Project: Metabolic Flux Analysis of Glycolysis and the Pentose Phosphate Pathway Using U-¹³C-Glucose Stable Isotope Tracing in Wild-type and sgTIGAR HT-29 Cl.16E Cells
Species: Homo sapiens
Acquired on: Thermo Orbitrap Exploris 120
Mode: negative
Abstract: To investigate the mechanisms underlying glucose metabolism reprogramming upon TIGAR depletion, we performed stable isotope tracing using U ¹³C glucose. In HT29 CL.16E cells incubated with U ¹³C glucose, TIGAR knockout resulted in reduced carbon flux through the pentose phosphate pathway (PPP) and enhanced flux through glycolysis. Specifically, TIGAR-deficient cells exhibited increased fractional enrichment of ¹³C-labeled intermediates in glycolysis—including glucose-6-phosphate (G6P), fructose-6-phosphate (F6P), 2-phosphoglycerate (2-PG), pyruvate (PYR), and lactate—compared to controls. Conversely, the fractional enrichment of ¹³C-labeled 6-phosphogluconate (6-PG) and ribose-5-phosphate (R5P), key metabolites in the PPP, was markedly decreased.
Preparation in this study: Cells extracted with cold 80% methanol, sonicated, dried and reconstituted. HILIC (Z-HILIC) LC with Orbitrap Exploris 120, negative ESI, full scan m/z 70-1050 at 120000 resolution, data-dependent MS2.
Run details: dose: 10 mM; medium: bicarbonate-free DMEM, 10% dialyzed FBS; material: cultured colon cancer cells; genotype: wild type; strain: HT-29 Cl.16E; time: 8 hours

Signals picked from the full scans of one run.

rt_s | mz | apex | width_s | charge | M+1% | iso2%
264 | 305.0362 | 8.5e5 | 5 | - | - | -
264 | 568.0095 | 4.1e5 | 4 | - | - | -
264 | 164.0387 | 3.7e5 | 6 | - | - | -
264 | 733.0124 | 2.8e5 | 2 | - | - | -
264 | 1002.0023 | 2.8e5 | 2 | - | - | -
264 | 134.0472 | 4.0e5 | 11 | - | - | -
264 | 141.1308 | 2.2e5 | 4 | - | - | -
264 | 955.9880 | 6.1e5 | 4 | 2 | 70 | -
264 | 1000.9819 | 3.6e5 | 1 | - | - | -
264 | 833.4844 | 3.5e5 | 7 | - | - | -
264 | 783.0255 | 3.2e5 | 2 | - | - | -
264 | 693.0757 | 2.0e5 | 5 | - | - | -
264 | 914.9866 | 5.6e5 | 3 | - | - | -
264 | 996.9890 | 4.1e5 | 6 | - | - | -
264 | 529.0380 | 2.4e5 | 4 | - | - | -
265 | 130.0874 | 4.4e5 | 13 | - | - | -
265 | 792.4833 | 4.1e5 | 6 | - | - | -
265 | 387.0132 | 3.2e5 | 4 | - | - | -
265 | 697.9975 | 3.0e5 | 4 | - | - | -
265 | 611.0723 | 2.1e5 | 5 | - | - | -
265 | 927.4685 | 2.0e5 | 5 | - | - | -
265 | 200.0542 | 1.5e6 | 2 | - | - | -
266 | 832.9835 | 7.5e5 | 7 | 1 | 20 | -
266 | 1008.9692 | 7.4e5 | 9 | - | - | -
266 | 305.0141 | 4.4e5 | 4 | - | - | -
266 | 968.4696 | 2.7e5 | 4 | - | - | -
266 | 390.0337 | 2.0e5 | 2 | - | - | -
266 | 938.0813 | 2.0e5 | 5 | - | - | -
266 | 120.0316 | 3.8e5 | 8 | - | - | -
266 | 836.9763 | 3.4e5 | 9 | - | - | -
266 | 203.0232 | 2.5e5 | 8 | - | - | -
266 | 611.0408 | 2.0e5 | 5 | - | - | -
266 | 762.9606 | 4.8e5 | 6 | - | - | -
266 | 384.9716 | 2.8e5 | 2 | - | - | -
266 | 1020.9501 | 2.5e5 | 4 | - | - | -
266 | 710.4803 | 2.4e5 | 4 | - | - | -
266 | 796.9592 | 2.2e5 | 5 | - | - | -
266 | 863.0061 | 1.9e5 | 2 | - | - | -
266 | 873.9845 | 7.9e5 | 5 | - | - | -
266 | 967.9680 | 4.3e5 | 6 | - | - | -
266 | 246.0417 | 3.9e5 | 6 | - | - | -
266 | 845.9660 | 1.8e5 | 2 | - | - | -
266 | 896.0212 | 1.8e5 | 3 | - | - | -
267 | 803.9619 | 4.2e5 | 5 | - | - | -
267 | 718.0131 | 4.1e5 | 8 | - | - | -
267 | 633.0690 | 1.8e5 | 1 | - | - | -
267 | 791.9817 | 7.2e5 | 7 | - | - | -
267 | 112.0517 | 6.5e5 | 17 | - | - | -
267 | 709.9784 | 3.6e5 | 6 | - | - | -
267 | 918.9794 | 3.3e5 | 8 | - | - | -
267 | 927.9695 | 2.4e5 | 4 | - | - | -
267 | 800.0155 | 2.2e5 | 3 | - | - | -
267 | 143.9914 | 1.3e6 | 3 | - | - | -
267 | 390.0005 | 6.9e5 | 12 | - | - | -
267 | 143.0218 | 9.9e5 | 1 | - | - | -
267 | 750.9802 | 6.8e5 | 7 | - | - | -
268 | 844.9636 | 5.6e5 | 6 | - | - | -
268 | 636.0098 | 4.8e5 | 8 | 1 | 20 | -
268 | 874.4858 | 3.4e5 | 3 | - | - | -
268 | 696.9889 | 3.0e5 | 8 | - | - | -
268 | 979.9491 | 2.8e5 | 4 | - | - | -
268 | 897.9458 | 2.2e5 | 4 | - | - | -
268 | 852.9502 | 1.9e5 | 3 | - | - | -
268 | 307.9975 | 6.9e5 | 10 | - | - | -
268 | 225.9945 | 5.7e5 | 6 | - | - | -
268 | 860.9947 | 3.1e5 | 6 | - | - | -
268 | 881.9713 | 2.7e5 | 3 | - | - | -
268 | 751.4816 | 2.5e5 | 2 | - | - | -
268 | 934.9537 | 2.0e5 | 5 | - | - | -
269 | 778.9921 | 2.5e5 | 6 | - | - | -
269 | 590.9675 | 2.2e5 | 5 | - | - | -
269 | 975.9548 | 2.0e5 | 3 | - | - | -
269 | 845.4648 | 1.8e5 | 3 | - | - | -
269 | 926.9667 | 7.5e5 | 8 | - | - | -
269 | 799.9689 | 2.2e5 | 5 | - | - | -
269 | 758.9670 | 2.0e5 | 2 | - | - | -
269 | 119.0170 | 6.9e5 | 3 | - | - | -
269 | 885.9650 | 3.2e5 | 6 | 2 | 85 | -
269 | 141.0225 | 2.7e5 | 6 | - | - | -
269 | 1032.9303 | 2.6e5 | 2 | - | - | -
269 | 614.9860 | 2.0e5 | 6 | - | - | -
269 | 423.1120 | 1.9e5 | 3 | - | - | -
269 | 856.9444 | 2.2e5 | 4 | 2 | 52 | -
270 | 672.9703 | 3.7e5 | 9 | 1 | 23 | -
270 | 92.0345 | 2.4e5 | 7 | - | - | -
270 | 161.0455 | 2.0e5 | 5 | - | - | -
270 | 443.1406 | 2.1e5 | 2 | - | - | -
270 | 200.0541 | 1.4e6 | 3 | - | - | -
270 | 259.0911 | 2.9e5 | 6 | - | - | -
270 | 235.9736 | 2.0e5 | 7 | - | - | -
271 | 158.0342 | 3.4e5 | 1 | - | - | -
271 | 76.0314 | 1.1e6 | 1 | - | - | -
271 | 91.0505 | 9.0e5 | 12 | - | - | -
271 | 648.0462 | 6.5e5 | 2 | 1 | 17 | 27
271 | 754.0105 | 3.7e5 | 2 | 1 | 20 | 38
271 | 730.0492 | 3.3e5 | 2 | 1 | 24 | 24
271 | 320.0340 | 1.3e6 | 3 | 1 | 11 | 20
271 | 119.0170 | 1.2e6 | 4 | - | - | -
271 | 484.0401 | 8.4e5 | 3 | 1 | 15 | 25
271 | 566.0432 | 7.0e5 | 2 | 1 | 21 | 26
271 | 85.0043 | 4.3e5 | 5 | - | - | -
271 | 173.0452 | 4.2e5 | 1 | - | - | -
271 | 672.0075 | 3.4e5 | 2 | 1 | 21 | 37
271 | 836.0137 | 2.3e5 | 2 | - | - | -
271 | 590.0044 | 2.1e5 | 2 | - | - | -
271 | 217.0715 | 2.0e5 | 1 | - | - | -
272 | 402.0370 | 1.3e6 | 3 | 1 | 12 | 22
272 | 238.0309 | 6.4e5 | 3 | - | - | -
272 | 165.0404 | 5.6e5 | 2 | - | - | -
272 | 145.0616 | 2.5e5 | 1 | - | - | -
272 | 240.0376 | 1.8e5 | 4 | - | - | -
272 | 524.0325 | 1.8e5 | 3 | - | - | -
272 | 335.0449 | 3.8e5 | 3 | - | - | -
272 | 581.0540 | 3.7e5 | 3 | - | - | -
272 | 769.0213 | 2.4e5 | 2 | 1 | 29 | 44
272 | 501.0577 | 2.3e5 | 3 | - | - | -
272 | 745.0602 | 1.8e5 | 2 | - | - | -
272 | 221.0307 | 1.6e6 | 3 | 1 | 6 | -
272 | 417.0480 | 4.4e5 | 2 | - | - | -
272 | 419.0546 | 2.2e5 | 2 | - | - | -
272 | 253.0418 | 2.1e5 | 2 | - | - | -
272 | 687.0183 | 2.1e5 | 2 | 1 | 21 | 51
272 | 173.0454 | 1.6e6 | 2 | - | - | -
272 | 215.0649 | 1.5e6 | 2 | 1 | 9 | 30
272 | 178.9837 | 6.4e5 | 2 | - | - | -
272 | 499.0509 | 4.0e5 | 2 | - | - | -
272 | 75.0088 | 2.5e5 | 4 | - | - | -
272 | 175.0521 | 2.1e5 | 2 | - | - | -
272 | 337.0516 | 1.9e5 | 2 | - | - | -
272 | 678.0680 | 1.9e5 | 2 | - | - | -
272 | 298.0852 | 1.8e5 | 2 | - | - | -
273 | 159.0023 | 1.8e6 | 2 | 1 | 4 | 25
273 | 203.0285 | 1.8e6 | 5 | 1 | 5 | -
273 | 196.9943 | 1.4e6 | 2 | 1 | 4 | 10
273 | 170.0435 | 1.0e6 | 2 | 1 | 10 | 16
273 | 172.9579 | 9.3e5 | 2 | - | - | -
273 | 89.0244 | 6.7e5 | 4 | - | - | -
273 | 200.0678 | 5.4e5 | 2 | - | - | -
273 | 92.0345 | 4.1e5 | 4 | - | - | -
273 | 83.0251 | 3.3e5 | 8 | - | - | -
273 | 77.0155 | 2.9e5 | 4 | - | - | -
273 | 663.0571 | 2.8e5 | 3 | - | - | -
273 | 135.0299 | 2.7e5 | 5 | - | - | -
273 | 280.0286 | 2.2e5 | 4 | - | - | -
273 | 185.0762 | 2.1e5 | 3 | - | - | -
273 | 167.0657 | 2.1e5 | 2 | - | - | -
273 | 154.9474 | 1.3e6 | 2 | - | - | -
273 | 128.0353 | 9.0e5 | 1 | - | - | -
273 | 185.0544 | 8.1e5 | 2 | 1 | 7 | 28
273 | 183.0606 | 5.7e5 | 4 | - | - | -
273 | 139.0434 | 4.7e5 | 5 | - | - | -
273 | 152.9959 | 2.3e5 | 2 | - | - | -
273 | 177.0404 | 2.3e5 | 3 | - | - | -
273 | 298.1297 | 2.1e5 | 8 | - | - | -
273 | 124.0074 | 2.0e5 | 6 | - | - | -
273 | 232.9247 | 1.8e5 | 8 | - | - | -
273 | 248.0532 | 1.4e6 | 2 | 1 | 7 | 28
273 | 286.0488 | 5.1e5 | 5 | - | - | -
273 | 173.0180 | 3.3e5 | 2 | - | - | -
273 | 293.0044 | 2.3e5 | 2 | - | - | -
273 | 229.0806 | 1.9e5 | 3 | - | - | -
273 | 105.0379 | 1.9e5 | 3 | - | - | -
273 | 244.0826 | 9.7e5 | 2 | 1 | 14 | 21
273 | 211.0013 | 9.1e5 | 3 | 1 | 7 | -
273 | 196.0544 | 4.0e5 | 4 | - | - | -
273 | 179.0561 | 4.0e5 | 5 | - | - | -
274 | 85.0043 | 5.3e5 | 7 | - | - | -
274 | 416.1451 | 2.3e5 | 5 | - | - | -
274 | 256.0915 | 7.7e5 | 2 | 1 | 8 | -
274 | 136.0517 | 2.4e5 | 5 | - | - | -
274 | 295.1024 | 2.1e5 | 4 | - | - | -
274 | 149.0753 | 1.5e6 | 1 | - | - | -
274 | 499.2183 | 5.8e5 | 2 | - | - | -
274 | 487.1780 | 2.7e5 | 2 | 1 | 23 | -
274 | 231.0369 | 2.4e5 | 3 | - | - | -
274 | 269.0878 | 2.4e5 | 2 | - | - | -
274 | 278.1180 | 2.2e5 | 2 | - | - | -
274 | 257.0755 | 2.1e5 | 3 | - | - | -
275 | 322.1133 | 1.8e6 | 3 | 1 | 13 | 7
275 | 234.0529 | 7.2e5 | 3 | - | - | -
275 | 233.0495 | 5.4e5 | 3 | - | - | -
275 | 369.1221 | 3.0e5 | 2 | - | - | -
275 | 167.0438 | 1.2e6 | 2 | 1 | 6 | 9
275 | 148.0719 | 1.2e6 | 3 | - | - | -
275 | 317.1264 | 1.1e6 | 2 | - | - | -
275 | 316.1230 | 7.9e5 | 2 | - | - | -
275 | 155.0656 | 6.7e5 | 5 | - | - | -
275 | 235.0562 | 5.1e5 | 3 | - | - | -
275 | 223.0281 | 4.6e5 | 22 | - | - | -
275 | 212.0289 | 4.3e5 | 3 | - | - | -
275 | 146.0590 | 3.9e5 | 2 | - | - | -
275 | 203.0205 | 3.7e5 | 3 | - | - | -
275 | 477.1190 | 3.0e5 | 2 | 1 | 20 | -
275 | 130.0614 | 2.7e5 | 3 | - | - | -
275 | 314.1102 | 2.3e5 | 2 | - | - | -
275 | 125.0357 | 2.3e5 | 3 | - | - | -
275 | 109.0407 | 1.9e6 | 1 | 1 | 7 | 7
275 | 150.0787 | 1.2e6 | 3 | - | - | -
275 | 318.1297 | 8.2e5 | 2 | 1 | 17 | 10
275 | 129.0580 | 7.4e5 | 3 | - | - | -
275 | 128.0547 | 6.4e5 | 3 | 1 | 14 | -
275 | 309.0680 | 4.3e5 | 3 | - | - | -
275 | 395.1160 | 3.7e5 | 2 | - | - | -
275 | 137.0357 | 3.6e5 | 4 | - | - | -
275 | 131.0647 | 3.3e5 | 3 | - | - | -
275 | 641.1251 | 2.9e5 | 2 | - | - | -
275 | 559.1221 | 2.9e5 | 2 | 1 | 27 | -
275 | 84.0455 | 2.8e5 | 2 | - | - | -
275 | 231.0783 | 2.0e5 | 3 | - | - | -
275 | 413.0530 | 6.4e5 | 4 | 1 | 16 | 8
275 | 473.0741 | 4.9e5 | 3 | - | - | -
275 | 249.0468 | 4.6e5 | 4 | - | - | -
275 | 101.0720 | 3.7e5 | 3 | - | - | -
275 | 132.0681 | 2.2e5 | 3 | - | - | -
276 | 495.0561 | 4.2e5 | 4 | 1 | 15 | -
276 | 555.0771 | 4.2e5 | 4 | - | - | -
276 | 637.0803 | 3.3e5 | 4 | 1 | 19 | 15
276 | 719.0833 | 2.3e5 | 4 | - | - | -
276 | 723.1282 | 1.8e5 | 2 | - | - | -
276 | 499.1011 | 1.8e5 | 3 | - | - | -
276 | 109.0408 | 1.6e6 | 3 | - | - | -
276 | 391.0711 | 5.5e5 | 4 | - | - | -
276 | 331.0500 | 3.8e5 | 4 | - | - | -
276 | 577.0592 | 3.3e5 | 3 | - | - | -
276 | 743.0445 | 2.7e5 | 3 | - | - | -
276 | 130.0874 | 3.6e5 | 8 | 1 | 10 | -
277 | 143.9914 | 5.5e5 | 2 | - | - | -
278 | 509.0217 | 2.8e5 | 4 | 1 | 15 | -
278 | 821.0029 | 2.6e5 | 3 | - | - | -
278 | 551.0324 | 8.2e5 | 5 | 1 | 16 | -
278 | 656.9966 | 6.1e5 | 4 | 1 | 19 | -
278 | 738.9998 | 4.0e5 | 4 | 1 | 24 | 7
278 | 345.0155 | 2.8e5 | 5 | - | - | -
278 | 754.9734 | 2.2e5 | 3 | - | - | -
278 | 715.0384 | 1.8e5 | 5 | - | - | -
278 | 492.9905 | 3.2e5 | 4 | 1 | 16 | -
278 | 672.9705 | 2.5e5 | 4 | 1 | 19 | -
279 | 633.0353 | 5.7e5 | 5 | - | - | -
279 | 574.9935 | 5.0e5 | 4 | 1 | 18 | -
279 | 143.9915 | 4.9e5 | 2 | - | - | -
279 | 410.9873 | 4.1e5 | 4 | - | - | -
279 | 194.9058 | 2.4e5 | 4 | - | - | -
279 | 201.0255 | 1.2e6 | 9 | - | - | -
279 | 116.9286 | 6.8e5 | 5 | - | - | -
279 | 427.0186 | 2.4e5 | 4 | - | - | -
279 | 160.9355 | 1.8e5 | 4 | - | - | -
280 | 154.9474 | 5.9e5 | 2 | - | - | -
280 | 137.0357 | 5.0e5 | 1 | - | - | -
280 | 172.9579 | 3.8e5 | 4 | - | - | -
280 | 170.0572 | 1.7e6 | 1 | - | - | -
280 | 645.0143 | 2.4e5 | 3 | 1 | 19 | -
280 | 378.1517 | 2.3e5 | 2 | - | - | -
280 | 399.0049 | 4.4e5 | 3 | - | - | -
280 | 563.0113 | 4.1e5 | 2 | 1 | 16 | -
280 | 322.1133 | 3.6e5 | 2 | - | - | -
280 | 115.0421 | 2.7e5 | 1 | - | - | -
280 | 286.1021 | 2.1e5 | 2 | - | - | -
280 | 134.0562 | 6.2e5 | 1 | - | - | -
280 | 93.0458 | 5.0e5 | 4 | - | - | -
280 | 200.0678 | 3.4e5 | 4 | - | - | -
280 | 644.1291 | 3.1e5 | 3 | 1 | 22 | -
280 | 116.0457 | 3.1e5 | 1 | - | - | -
280 | 136.0517 | 3.0e5 | 5 | - | - | -
280 | 135.0299 | 3.0e5 | 5 | - | - | -
280 | 331.1136 | 2.7e5 | 3 | - | - | -
280 | 168.0431 | 2.7e5 | 1 | - | - | -
280 | 274.9914 | 1.9e5 | 3 | - | - | -
281 | 165.0404 | 1.4e6 | 3 | - | - | -
281 | 562.1259 | 5.7e5 | 3 | 1 | 19 | -
281 | 139.0434 | 5.4e5 | 4 | - | - | -
281 | 481.0081 | 5.1e5 | 3 | 1 | 17 | -
281 | 234.9989 | 3.9e5 | 3 | - | - | -
281 | 176.0441 | 3.4e5 | 3 | - | - | -
281 | 116.0264 | 3.0e5 | 1 | - | - | -
281 | 110.0724 | 2.4e5 | 3 | - | - | -
281 | 308.0978 | 1.6e6 | 2 | 1 | 16 | 13
281 | 89.0244 | 9.1e5 | 6 | - | - | -
281 | 152.9958 | 8.9e5 | 3 | - | - | -
281 | 480.1228 | 8.6e5 | 3 | 1 | 18 | -
281 | 137.0357 | 7.4e5 | 2 | 1 | 10 | -
281 | 299.0972 | 7.2e5 | 2 | 1 | 19 | 19
281 | 213.0493 | 6.7e5 | 3 | 1 | 10 | 12
281 | 319.0912 | 6.0e5 | 3 | 1 | 12 | -
281 | 78.9590 | 5.8e5 | 4 | - | - | -
281 | 183.0606 | 3.4e5 | 4 | - | - | -
281 | 295.1024 | 3.2e5 | 2 | - | - | -
281 | 75.0088 | 2.9e5 | 4 | - | - | -
281 | 283.2643 | 2.7e5 | 55 | - | - | -
281 | 77.0155 | 2.6e5 | 4 | - | - | -
281 | 155.0592 | 2.5e5 | 3 | - | - | -
281 | 243.0769 | 2.3e5 | 3 | - | - | -
281 | 117.0491 | 2.2e5 | 3 | - | - | -
281 | 901.2317 | 1.8e5 | 2 | - | - | -
281 | 134.0563 | 1.4e6 | 2 | - | - | -
281 | 388.1490 | 8.9e5 | 2 | 1 | 21 | 15
281 | 95.0251 | 8.4e5 | 2 | - | - | -
281 | 737.2257 | 6.3e5 | 2 | 1 | 27 | -
281 | 135.0597 | 6.0e5 | 2 | - | - | -
281 | 116.0457 | 5.5e5 | 2 | - | - | -
281 | 112.0517 | 5.0e5 | 9 | - | - | -
281 | 819.2291 | 3.2e5 | 2 | 1 | 25 | -
281 | 784.1499 | 3.1e5 | 4 | 1 | 38 | -
281 | 153.0282 | 3.1e5 | 3 | - | - | -
281 | 253.0094 | 2.9e5 | 3 | - | - | -
281 | 117.0298 | 2.8e5 | 2 | - | - | -
281 | 656.1082 | 2.7e5 | 2 | - | - | -
281 | 219.0338 | 2.4e5 | 2 | - | - | -
281 | 197.0220 | 2.3e5 | 3 | - | - | -
281 | 111.0200 | 2.0e5 | 4 | - | - | -
281 | 198.0132 | 1.8e5 | 2 | - | - | -
281 | 71.0251 | 1.8e5 | 2 | - | - | -
281 | 428.2150 | 1.8e5 | 4 | - | - | -
282 | 76.0314 | 1.2e6 | 1 | - | - | -
282 | 573.2195 | 1.1e6 | 2 | 1 | 29 | -
282 | 272.0864 | 9.8e5 | 3 | 1 | 24 | 20
282 | 171.0064 | 8.2e5 | 3 | - | - | -
282 | 655.2226 | 7.7e5 | 2 | 1 | 19 | -
282 | 319.1268 | 7.5e5 | 3 | 1 | 6 | -
282 | 288.0918 | 7.0e5 | 2 | - | - | -
282 | 70.0298 | 4.2e5 | 2 | - | - | -
282 | 289.0951 | 4.2e5 | 2 | 1 | 23 | 19
282 | 209.1547 | 3.9e5 | 5 | - | - | -
282 | 92.0345 | 3.4e5 | 5 | - | - | -
282 | 830.3224 | 2.3e5 | 2 | 1 | 40 | -
282 | 912.3253 | 2.0e5 | 2 | 1 | 37 | -
282 | 359.1588 | 1.8e5 | 2 | - | - | -
282 | 203.0866 | 6.1e5 | 5 | - | - | -
282 | 299.1017 | 4.3e5 | 3 | - | - | -
282 | 257.0431 | 2.9e5 | 3 | - | - | -
282 | 275.0965 | 2.8e5 | 2 | 1 | 18 | -
282 | 324.0830 | 2.6e5 | 3 | - | - | -
282 | 425.0806 | 2.5e5 | 5 | - | - | -
282 | 260.0775 | 1.3e6 | 2 | - | - | -
282 | 245.0755 | 6.8e5 | 2 | - | - | -
282 | 228.0642 | 6.4e5 | 2 | - | - | -
282 | 292.0721 | 2.3e5 | 2 | - | - | -
282 | 246.0788 | 2.0e5 | 2 | - | - | -
282 | 259.0741 | 1.6e6 | 2 | - | - | -
282 | 361.1381 | 1.0e6 | 2 | - | - | -
282 | 202.0788 | 1.0e6 | 4 | - | - | -
282 | 186.0383 | 7.6e5 | 1 | - | - | -
282 | 282.0901 | 5.6e5 | 3 | - | - | -
282 | 427.0874 | 5.0e5 | 5 | 2 | 69 | -
282 | 184.0591 | 4.8e5 | 3 | - | - | -
282 | 248.0856 | 2.7e5 | 2 | - | - | -
282 | 363.1448 | 2.1e5 | 2 | - | - | -
282 | 264.0909 | 2.1e5 | 2 | - | - | -
283 | 424.5790 | 7.5e5 | 5 | 1 | 14 | -
283 | 192.0229 | 7.4e5 | 2 | - | - | -
283 | 284.0968 | 4.8e5 | 3 | - | - | -
283 | 364.1482 | 4.7e5 | 2 | 1 | 10 | -
283 | 362.1415 | 4.3e5 | 2 | - | - | -
283 | 253.1445 | 1.9e5 | 5 | - | - | -
283 | 281.0868 | 1.5e6 | 3 | - | - | -
283 | 72.0091 | 1.1e6 | 4 | 1 | 6 | -
283 | 237.0800 | 8.6e5 | 2 | - | - | -
283 | 84.0455 | 3.3e5 | 3 | - | - | -
283 | 283.0935 | 2.5e5 | 3 | - | - | -
283 | 144.0278 | 2.5e5 | 4 | - | - | -
283 | 458.1918 | 6.5e5 | 2 | 1 | 26 | 26
283 | 187.0417 | 3.7e5 | 4 | - | - | -
283 | 446.1515 | 3.7e5 | 3 | 1 | 42 | 28
283 | 168.9894 | 3.6e5 | 58 | - | - | -
283 | 461.2018 | 2.2e5 | 2 | - | - | -
284 | 377.0855 | 2.0e5 | 3 | - | - | -
284 | 389.1258 | 1.9e5 | 3 | - | - | -
284 | 341.1088 | 1.8e5 | 4 | 1 | 25 | -
284 | 192.0230 | 1.3e6 | 2 | - | - | -
284 | 190.0163 | 1.2e6 | 3 | - | - | -
284 | 186.0384 | 1.1e6 | 3 | - | - | -
284 | 191.0196 | 5.8e5 | 2 | - | - | -
284 | 179.0561 | 4.3e5 | 2 | - | - | -
284 | 520.1883 | 3.9e5 | 3 | 1 | 47 | -
284 | 268.0415 | 2.0e5 | 4 | - | - | -
284 | 416.1445 | 4.7e5 | 7 | 1 | 7 | -
284 | 350.0445 | 2.6e5 | 5 | 1 | 36 | 19
284 | 432.0476 | 2.4e5 | 4 | 1 | 43 | 29
284 | 92.0345 | 2.3e5 | 5 | - | - | -
285 | 146.9660 | 1.6e6 | 4 | - | - | -
285 | 91.0505 | 5.3e5 | 5 | - | - | -
285 | 112.0516 | 4.7e5 | 1 | 1 | 6 | -
285 | 194.9058 | 2.5e5 | 3 | - | - | -
285 | 415.1459 | 7.0e5 | 3 | - | - | -
285 | 475.1669 | 2.1e5 | 3 | - | - | -
285 | 514.0505 | 1.9e5 | 4 | 1 | 42 | 21
286 | 451.1225 | 2.0e5 | 3 | 1 | 21 | 32
286 | 478.1414 | 9.4e5 | 4 | 1 | 17 | 4
286 | 165.0404 | 4.0e5 | 2 | - | - | -
286 | 87.0087 | 1.2e6 | 1 | - | - | -
287 | 201.0255 | 1.0e6 | 5 | - | - | -
287 | 308.0988 | 1.5e6 | 2 | 1 | 13 | 3
287 | 90.0188 | 1.2e6 | 2 | - | - | -
287 | 172.0218 | 2.4e5 | 2 | - | - | -
287 | 286.1240 | 2.4e5 | 2 | - | - | -
288 | 170.0572 | 1.3e6 | 3 | - | - | -
288 | 311.1088 | 1.0e6 | 3 | 1 | 11 | -
288 | 117.0193 | 1.0e6 | 2 | 1 | 5 | -
288 | 317.1289 | 6.9e5 | 2 | - | - | -
288 | 404.1046 | 4.4e5 | 6 | - | - | -
288 | 318.1323 | 3.1e5 | 2 | - | - | -
